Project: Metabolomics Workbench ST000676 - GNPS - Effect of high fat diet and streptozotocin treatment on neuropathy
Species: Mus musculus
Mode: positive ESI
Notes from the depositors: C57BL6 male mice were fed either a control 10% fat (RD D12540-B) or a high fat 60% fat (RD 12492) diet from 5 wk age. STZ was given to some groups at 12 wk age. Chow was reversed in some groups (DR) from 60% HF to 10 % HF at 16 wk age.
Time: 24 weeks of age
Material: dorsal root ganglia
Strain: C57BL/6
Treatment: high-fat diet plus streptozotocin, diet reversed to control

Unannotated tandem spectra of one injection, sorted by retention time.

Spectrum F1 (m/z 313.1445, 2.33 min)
(91.055) 65
(121.026) 4
(149.023) 100
(175.109) 3
(205.083) 35
(239.059) 4
(239.075) 3
(254.281) 3
(255.165) 2
(267.291) 2
(278.249) 2
(295.198) 17
(295.275) 3
(296.257) 5
(296.289) 5
(313.147) 61

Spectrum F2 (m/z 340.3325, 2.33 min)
(59.062) 58
(95.088) 2
(109.100) 3
(123.117) 3
(282.279) 100
(322.271) 3
(322.314) 5
(323.193) 2
(323.228) 7
(323.300) 12

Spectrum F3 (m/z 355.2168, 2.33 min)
(95.086) 3
(149.022) 2
(184.084) 2
(190.159) 3
(242.290) 10
(255.135) 6
(282.280) 15
(295.195) 100
(296.195) 10
(310.322) 4
(337.275) 12
(337.328) 4
(338.315) 10
(338.352) 5

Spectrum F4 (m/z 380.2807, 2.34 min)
(60.087) 2
(101.105) 3
(102.091) 4
(102.127) 100
(136.085) 2
(221.172) 3
(233.078) 5
(250.191) 4
(251.048) 20
(251.091) 6
(256.955) 2
(338.969) 19
(363.295) 5
(363.310) 3
(380.282) 67

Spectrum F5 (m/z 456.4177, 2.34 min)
(59.061) 3
(59.067) 7
(88.114) 5
(175.116) 13
(242.287) 12
(295.192) 100
(295.222) 5
(336.215) 4
(344.943) 8
(355.158) 3
(355.221) 35
(380.349) 12
(396.222) 7
(396.287) 2
(398.336) 4
(398.365) 29
(407.325) 7
(415.242) 10
(421.286) 4
(421.356) 5
(421.384) 5
(438.245) 4
(439.290) 6

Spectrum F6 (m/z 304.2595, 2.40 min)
(69.032) 1
(79.059) 1
(88.114) 1
(104.994) 2
(113.058) 8
(136.084) 2
(141.116) 3
(149.063) 6
(163.068) 2
(175.022) 6
(178.058) 2
(199.163) 4
(231.078) 1
(262.989) 9
(263.272) 6
(268.297) 1
(269.141) 4
(269.237) 1
(286.170) 2
(287.141) 9
(287.194) 3
(287.230) 4
(287.294) 4
(304.262) 100

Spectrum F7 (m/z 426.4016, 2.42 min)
(85.031) 5
(88.112) 4
(101.061) 4
(102.130) 3
(109.101) 7
(123.117) 4
(125.093) 4
(149.133) 4
(179.176) 4
(265.255) 3
(306.239) 12
(307.256) 3
(309.326) 3
(322.306) 11
(325.199) 13
(350.346) 7
(366.267) 12
(367.174) 7
(368.327) 3
(368.352) 41
(373.335) 4
(385.238) 5
(391.278) 12
(391.311) 3
(391.357) 100
(408.380) 10
(409.333) 8
(409.370) 39

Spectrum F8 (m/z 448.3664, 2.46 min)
(59.061) 100
(67.057) 10
(83.087) 12
(149.020) 35
(163.144) 8
(170.130) 4
(211.145) 14
(296.304) 22
(367.332) 18
(388.244) 53
(390.327) 13
(404.249) 10
(413.307) 26
(413.339) 13
(431.245) 33
(431.330) 26
(431.348) 7
(431.373) 53

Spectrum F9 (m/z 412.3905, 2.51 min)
(59.063) 21
(88.109) 1
(156.099) 1
(319.296) 1
(354.339) 1
(371.227) 5
(376.318) 9
(377.208) 1
(377.306) 2
(394.314) 1
(394.371) 7
(395.257) 1
(395.345) 3
(412.387) 100

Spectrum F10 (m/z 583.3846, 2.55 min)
(203.141) 4
(219.174) 100
(270.281) 7
(271.288) 6
(301.142) 2
(479.225) 4
(525.369) 4
(583.388) 100

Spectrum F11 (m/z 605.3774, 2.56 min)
(59.063) 6
(270.273) 4
(301.145) 30
(319.186) 4
(326.294) 5
(327.208) 8
(327.232) 55
(327.247) 7
(335.126) 21
(335.144) 3
(336.114) 6
(336.145) 3
(336.258) 7
(336.300) 6
(336.317) 10
(336.372) 4
(485.130) 2
(523.339) 7
(543.237) 12
(544.188) 4
(544.208) 4
(545.165) 5
(545.329) 5
(561.247) 9
(561.259) 5
(569.316) 2
(588.383) 5
(605.381) 100

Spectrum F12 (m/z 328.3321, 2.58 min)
(59.062) 79
(270.279) 10
(280.294) 2
(292.302) 3
(310.283) 2
(310.312) 22
(311.259) 2
(311.291) 7
(311.303) 4
(328.331) 100

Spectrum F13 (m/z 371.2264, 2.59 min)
(59.063) 40
(60.085) 2
(83.048) 8
(83.086) 3
(88.117) 10
(101.068) 2
(102.128) 75
(109.100) 5
(111.046) 6
(121.103) 10
(129.052) 8
(147.067) 5
(241.176) 3
(270.276) 79
(270.291) 26
(297.348) 4
(313.323) 4
(326.304) 24
(337.311) 4
(353.320) 16
(353.355) 7
(353.372) 19
(354.343) 55
(371.227) 100

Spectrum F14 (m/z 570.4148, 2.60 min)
(270.288) 2
(300.321) 9
(301.142) 100
(301.333) 7
(302.682) 2
(570.422) 27

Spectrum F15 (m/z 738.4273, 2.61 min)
(101.105) 2
(102.126) 15
(460.377) 4
(637.329) 11
(721.452) 2
(738.423) 100

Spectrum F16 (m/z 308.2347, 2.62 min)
(59.066) 1
(67.062) 2
(68.058) 3
(69.072) 8
(70.068) 6
(81.066) 2
(81.075) 5
(82.988) 2
(97.105) 7
(115.074) 2
(143.075) 7
(146.109) 2
(219.079) 11
(223.176) 6
(266.154) 9
(273.137) 37
(290.254) 6
(291.189) 10
(291.215) 13
(291.246) 22
(308.238) 100

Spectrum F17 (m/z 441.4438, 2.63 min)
(59.062) 16
(70.071) 2
(88.112) 56
(89.113) 3
(321.213) 92
(352.272) 6
(370.305) 13
(381.240) 15
(383.309) 69
(396.276) 6
(423.242) 5
(423.418) 12
(424.360) 6
(424.380) 6
(441.442) 100

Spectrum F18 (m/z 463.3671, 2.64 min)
(88.114) 11
(295.248) 4
(298.927) 3
(301.139) 3
(403.208) 9
(403.223) 9
(427.278) 3
(430.091) 4
(445.388) 2
(446.129) 3
(446.327) 4
(463.370) 100

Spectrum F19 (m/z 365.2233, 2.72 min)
(58.068) 9
(59.065) 2
(109.099) 2
(126.130) 2
(139.115) 1
(140.140) 14
(141.148) 3
(149.024) 1
(149.054) 1
(151.093) 1
(201.134) 2
(209.150) 2
(223.082) 2
(226.182) 3
(235.081) 5
(238.069) 4
(238.086) 1
(251.084) 13
(252.087) 15
(252.187) 2
(253.096) 16
(292.218) 1
(306.221) 2
(308.795) 6
(320.296) 9
(348.325) 7
(350.198) 5
(365.223) 100

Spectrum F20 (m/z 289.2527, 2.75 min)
(107.049) 32
(135.080) 39
(163.110) 100
(219.176) 3
(289.253) 35

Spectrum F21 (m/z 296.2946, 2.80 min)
(121.029) 3
(149.023) 100
(205.085) 18
(278.288) 2
(279.160) 23
(296.295) 78

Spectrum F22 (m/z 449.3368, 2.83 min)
(57.072) 1
(59.063) 23
(149.060) 2
(159.114) 1
(235.167) 1
(348.225) 2
(354.376) 4
(355.370) 4
(356.324) 2
(414.319) 2
(431.390) 4
(449.343) 100

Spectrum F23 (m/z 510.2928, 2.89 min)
(101.106) 1
(104.106) 4
(125.001) 1
(167.979) 5
(184.072) 19
(256.301) 8
(327.302) 2
(409.258) 1
(409.281) 1
(449.240) 32
(457.384) 2
(467.244) 2
(492.336) 5
(492.360) 6
(493.411) 2
(508.784) 2
(510.292) 100

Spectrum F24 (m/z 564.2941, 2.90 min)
(136.927) 3
(161.963) 3
(256.299) 28
(257.300) 19
(443.223) 57
(443.266) 2
(461.211) 5
(461.244) 10
(504.277) 100
(529.385) 3
(564.295) 60

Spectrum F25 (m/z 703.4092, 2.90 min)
(135.081) 5
(149.096) 3
(163.151) 1
(173.133) 1
(184.071) 7
(191.142) 36
(256.307) 2
(257.304) 1
(452.191) 3
(494.228) 1
(544.214) 1
(544.243) 6
(544.268) 2
(574.235) 2
(574.276) 1
(600.296) 3
(600.322) 2
(627.454) 1
(630.315) 5
(630.336) 4
(643.447) 2
(686.371) 35
(703.406) 100

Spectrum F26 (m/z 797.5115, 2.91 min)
(165.100) 2
(247.203) 2
(256.290) 3
(256.304) 3
(257.071) 3
(257.303) 1
(273.215) 3
(291.228) 2
(317.253) 2
(725.927) 2
(725.957) 2
(762.576) 2
(785.454) 2
(789.002) 69
(789.471) 2
(789.516) 7
(797.510) 100

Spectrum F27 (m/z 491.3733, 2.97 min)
(59.061) 3
(89.061) 4
(133.085) 4
(177.111) 4
(214.139) 3
(221.137) 3
(250.066) 4
(256.300) 11
(257.306) 4
(362.192) 7
(362.215) 3
(362.228) 3
(418.257) 9
(431.251) 5
(435.228) 4
(447.155) 5
(447.302) 5
(448.273) 6
(448.299) 5
(473.302) 4
(473.430) 5
(474.271) 3
(474.290) 6
(474.316) 25
(474.374) 5
(474.419) 3
(482.860) 28
(491.373) 100

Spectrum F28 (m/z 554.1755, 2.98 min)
(207.035) 9
(223.064) 24
(256.302) 6
(267.000) 15
(281.050) 19
(297.084) 4
(341.022) 3
(355.072) 61
(371.102) 100
(429.087) 2
(503.124) 3
(513.284) 3
(537.140) 3
(537.163) 3
(537.413) 2
(537.441) 7
(554.175) 33

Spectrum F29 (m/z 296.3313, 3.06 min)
(121.028) 3
(149.023) 100
(205.086) 16
(279.159) 20
(296.332) 45

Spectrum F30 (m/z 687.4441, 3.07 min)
(85.101) 2
(149.024) 3
(209.122) 3
(247.207) 5
(256.303) 2
(291.225) 8
(296.327) 3
(297.333) 4
(392.271) 2
(458.769) 5
(615.897) 3
(653.359) 3
(669.545) 3
(678.934) 91
(687.444) 100

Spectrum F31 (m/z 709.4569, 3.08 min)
(175.092) 2
(256.307) 3
(257.311) 2
(291.229) 3
(413.271) 1
(431.207) 3
(431.255) 2
(480.789) 2
(546.820) 3
(637.859) 4
(637.890) 1
(649.251) 3
(691.241) 4
(691.454) 2
(700.943) 63
(700.984) 3
(701.467) 3
(709.457) 100

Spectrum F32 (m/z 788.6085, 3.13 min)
(133.084) 1
(177.110) 1
(184.072) 1
(309.211) 4
(310.215) 3
(313.307) 1
(383.245) 2
(384.250) 1
(401.258) 1
(402.258) 1
(443.269) 11
(444.270) 12
(547.340) 1
(603.535) 7
(636.501) 2
(636.526) 1
(654.501) 2
(727.543) 1
(728.545) 9
(771.579) 5
(788.603) 100

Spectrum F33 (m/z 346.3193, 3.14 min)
(57.072) 3
(71.091) 2
(85.105) 3
(95.086) 4
(98.984) 4
(110.105) 2
(199.169) 4
(236.247) 2
(251.005) 3
(253.001) 6
(253.254) 6
(254.258) 25
(272.263) 8
(305.248) 2
(328.295) 100
(329.000) 9
(329.089) 3
(329.141) 4
(329.192) 5
(329.257) 4

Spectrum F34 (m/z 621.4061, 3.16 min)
(121.066) 2
(133.084) 2
(177.121) 2
(191.105) 2
(247.207) 2
(256.298) 5
(291.228) 6
(317.251) 1
(324.361) 2
(325.369) 3
(326.376) 2
(335.251) 2
(342.375) 5
(343.377) 7
(351.309) 1
(366.344) 2
(549.811) 3
(558.348) 2
(558.375) 2
(559.373) 1
(609.347) 2
(612.891) 58
(613.391) 3
(621.404) 100

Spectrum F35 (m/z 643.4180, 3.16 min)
(71.087) 3
(165.090) 3
(209.110) 3
(280.173) 3
(291.222) 3
(299.306) 3
(301.105) 4
(365.130) 3
(365.152) 2
(571.825) 4
(583.216) 2
(583.251) 4
(583.400) 5
(615.284) 3
(626.481) 6
(632.909) 4
(634.908) 98
(635.424) 5
(643.423) 100

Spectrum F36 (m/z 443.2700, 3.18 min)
(309.210) 88
(323.228) 31
(327.219) 2
(365.235) 2
(383.250) 20
(443.268) 100

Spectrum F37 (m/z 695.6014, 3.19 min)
(350.307) 3
(351.308) 100
(580.538) 18
(695.601) 39

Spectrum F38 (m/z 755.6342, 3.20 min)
(59.062) 5
(329.244) 7
(411.246) 16
(471.235) 1
(635.475) 1
(665.501) 1
(695.452) 1
(695.526) 4
(695.555) 1
(753.226) 1
(755.636) 100

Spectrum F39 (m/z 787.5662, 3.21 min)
(309.211) 19
(383.248) 8
(401.260) 5
(443.267) 80
(635.475) 2
(635.497) 4
(653.503) 9
(727.542) 34
(787.563) 100

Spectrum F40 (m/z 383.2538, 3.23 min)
(81.071) 3
(157.103) 2
(211.182) 2
(301.142) 27
(309.205) 2
(323.227) 61
(365.323) 2
(365.356) 2
(366.336) 3
(366.363) 2
(383.255) 100

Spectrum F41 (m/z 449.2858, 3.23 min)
(59.062) 33
(104.993) 10
(307.257) 2
(315.232) 3
(367.285) 100
(389.260) 28
(449.291) 49

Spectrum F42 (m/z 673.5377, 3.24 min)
(283.321) 2
(329.242) 100
(367.282) 13
(389.264) 7
(468.372) 2
(613.501) 3
(638.451) 2
(673.534) 85

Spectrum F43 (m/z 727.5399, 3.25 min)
(309.211) 17
(323.229) 4
(342.377) 3
(383.256) 6
(443.267) 18
(607.496) 2
(667.521) 100
(689.496) 2

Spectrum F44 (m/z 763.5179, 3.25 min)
(185.069) 1
(191.143) 4
(309.209) 16
(383.228) 1
(383.242) 4
(383.262) 1
(401.253) 9
(401.273) 2
(401.295) 2
(419.211) 2
(419.230) 5
(419.310) 2
(419.337) 2
(578.515) 2
(616.433) 3
(634.298) 1
(635.494) 13
(653.492) 10
(653.521) 4
(686.425) 6
(689.516) 1
(690.451) 2
(690.462) 3
(690.494) 3
(703.429) 1
(727.544) 20
(727.590) 5
(763.515) 100

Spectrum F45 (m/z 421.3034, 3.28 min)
(59.063) 100
(88.112) 26
(143.114) 8
(163.106) 8
(198.953) 13
(201.124) 9
(231.021) 12
(255.143) 12
(256.965) 7
(257.002) 17
(257.195) 11
(299.227) 15
(305.081) 9
(309.218) 10
(313.997) 9
(338.218) 7
(339.202) 42
(361.139) 14
(361.154) 43
(363.333) 7
(368.338) 9
(376.263) 22
(380.232) 7
(386.369) 34
(403.349) 7
(403.371) 17
(404.320) 14
(404.364) 7

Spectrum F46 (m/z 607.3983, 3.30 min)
(59.064) 13
(149.024) 11
(262.986) 25
(270.317) 75
(271.322) 21
(282.318) 20
(301.139) 71
(301.154) 26
(323.239) 9
(327.371) 7
(328.314) 13
(328.363) 11
(329.157) 20
(329.247) 65
(338.306) 50
(473.203) 8
(473.226) 15
(495.272) 19
(547.253) 100
(547.289) 8
(551.313) 9
(563.129) 14
(563.219) 21
(563.260) 33
(589.519) 10
(589.532) 12
(598.867) 10
(598.899) 17

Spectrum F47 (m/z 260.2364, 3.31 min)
(54.988) 2
(71.952) 3
(98.975) 58
(132.082) 4
(133.087) 6
(140.002) 18
(146.098) 6
(158.014) 2
(158.995) 21
(159.033) 19
(177.059) 2
(200.021) 8
(200.059) 10
(219.023) 2
(219.055) 3
(219.093) 3
(225.146) 1
(243.161) 2
(260.238) 100

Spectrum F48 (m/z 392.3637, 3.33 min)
(59.063) 3
(71.087) 3
(121.029) 2
(149.022) 100
(150.025) 48
(167.033) 13
(168.038) 6
(279.159) 5
(280.162) 7
(322.309) 3
(392.360) 5

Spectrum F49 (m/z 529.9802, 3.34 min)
(58.067) 1
(58.073) 1
(140.141) 7
(256.262) 10
(256.284) 1
(417.294) 2
(473.920) 14
(528.280) 1
(529.981) 100

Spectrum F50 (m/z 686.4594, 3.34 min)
(113.139) 3
(149.022) 30
(167.032) 7
(205.087) 6
(250.171) 8
(261.149) 6
(270.315) 6
(271.324) 3
(279.160) 42
(296.293) 10
(296.320) 9
(296.337) 6
(391.281) 100
(408.307) 29
(686.457) 31

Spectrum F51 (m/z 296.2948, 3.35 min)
(121.027) 3
(149.023) 100
(205.086) 16
(279.159) 16
(296.296) 27
